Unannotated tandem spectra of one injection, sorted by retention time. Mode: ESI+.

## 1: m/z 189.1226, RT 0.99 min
75.0505 = 6
86.0919 = 100
132.0988 = 38
143.1169 = 30

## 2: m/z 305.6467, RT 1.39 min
70.0612 = 22
71.0642 = 5
72.0770 = 5
83.0549 = 5
84.0401 = 38
93.0416 = 5
102.0519 = 8
110.0675 = 100
111.0675 = 12
122.0557 = 5
166.0585 = 8
169.1311 = 7
176.0788 = 15
194.0926 = 6
213.0871 = 5
215.1376 = 21
221.1019 = 30
235.1173 = 9
239.1135 = 10
249.0973 = 21
267.1112 = 12

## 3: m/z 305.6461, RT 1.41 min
70.0608 = 14
84.0394 = 47
85.0434 = 5
102.0521 = 10
110.0683 = 100
129.1012 = 5
136.0720 = 6
166.0585 = 12
167.0820 = 7
169.1307 = 9
176.0789 = 15
194.0918 = 9
204.0759 = 10
213.0852 = 5
215.1375 = 34
216.1438 = 9
221.1026 = 23
239.1163 = 5
249.0979 = 13
250.0862 = 10
267.1119 = 26

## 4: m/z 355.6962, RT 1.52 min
70.0603 = 11
84.0404 = 11
84.0757 = 29
86.0900 = 11
101.1039 = 5
102.0506 = 9
110.0682 = 33
112.0823 = 5
115.0830 = 5
116.0672 = 8
120.0773 = 18
127.0813 = 7
129.0640 = 5
129.0986 = 100
136.0750 = 6
141.1031 = 10
147.1108 = 6
169.0970 = 6
175.1181 = 5
187.1050 = 5
207.1122 = 8
215.1381 = 7
223.1099 = 7
240.1331 = 29
244.1334 = 5
258.1464 = 9
267.1100 = 11
288.1495 = 5

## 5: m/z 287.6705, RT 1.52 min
70.0598 = 94
72.0760 = 12
84.0397 = 45
84.0758 = 75
86.0922 = 30
102.0517 = 10
110.0661 = 11
112.0824 = 9
115.0855 = 11
118.0841 = 9
120.0789 = 20
126.0634 = 16
129.0987 = 100
130.0844 = 11
130.0989 = 15
136.0734 = 16
140.0777 = 10
143.1166 = 11
151.0832 = 11
152.0560 = 46
157.1000 = 10
175.1170 = 12
199.1094 = 16
214.1180 = 10
240.1329 = 21
258.1439 = 17
268.1755 = 15
279.1404 = 10

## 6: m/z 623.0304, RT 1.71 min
129.0982 = 17
351.9643 = 27
355.1541 = 16
359.1765 = 16
393.9736 = 48
413.9808 = 23
415.9685 = 19
455.9908 = 26
475.9961 = 22
477.9858 = 25
540.0107 = 100
558.0129 = 38
623.0292 = 86

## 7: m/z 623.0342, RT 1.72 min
125.9866 = 16
240.1326 = 14
288.9302 = 13
311.9483 = 15
393.9711 = 20
455.9861 = 16
475.9907 = 29
477.9903 = 40
540.0109 = 100
558.0117 = 42
623.0319 = 71

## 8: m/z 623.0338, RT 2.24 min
393.9675 = 28
475.9764 = 17
477.9942 = 34
540.0034 = 100
558.0206 = 65
623.0274 = 65

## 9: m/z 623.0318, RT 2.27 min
391.9754 = 20
393.9736 = 24
415.9717 = 39
455.9816 = 35
477.9883 = 51
540.0063 = 97
558.0197 = 29
623.0306 = 100

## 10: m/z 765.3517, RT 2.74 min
101.0679 = 9
112.0451 = 7
244.1298 = 30
297.1223 = 16
314.1425 = 8
341.1829 = 100
342.1854 = 18
397.1930 = 5
425.1857 = 11
426.1751 = 7

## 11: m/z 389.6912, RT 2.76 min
70.0607 = 45
81.0246 = 5
84.0396 = 16
84.0766 = 5
86.0919 = 11
95.0556 = 7
102.0510 = 14
110.0677 = 100
111.0639 = 7
112.0469 = 13
129.0642 = 11
132.1008 = 6
136.0620 = 13
136.0868 = 5
141.0972 = 9
199.1093 = 20
215.1375 = 32
216.1370 = 6
221.1020 = 9
227.0994 = 13
231.0921 = 6
233.1032 = 5
267.1054 = 7
316.1794 = 5
354.1763 = 7
354.6747 = 5
356.1462 = 11
378.1400 = 10

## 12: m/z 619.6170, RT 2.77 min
81.0280 = 17
112.0476 = 100
136.0579 = 80
152.0537 = 29
187.0691 = 14
216.0886 = 54
255.0522 = 19
415.9723 = 16
455.9957 = 17
477.9869 = 29
540.0082 = 68
558.0045 = 29

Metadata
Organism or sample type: Homo sapiens
Acquired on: maXis
Preparation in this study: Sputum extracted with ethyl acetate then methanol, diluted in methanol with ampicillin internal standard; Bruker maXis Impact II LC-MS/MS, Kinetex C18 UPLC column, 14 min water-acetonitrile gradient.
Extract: ethyl acetate and methanol
Material: sputum
Clinical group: cystic fibrosis
Method: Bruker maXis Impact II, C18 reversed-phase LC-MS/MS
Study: Longitudinal CF Sputum Samples
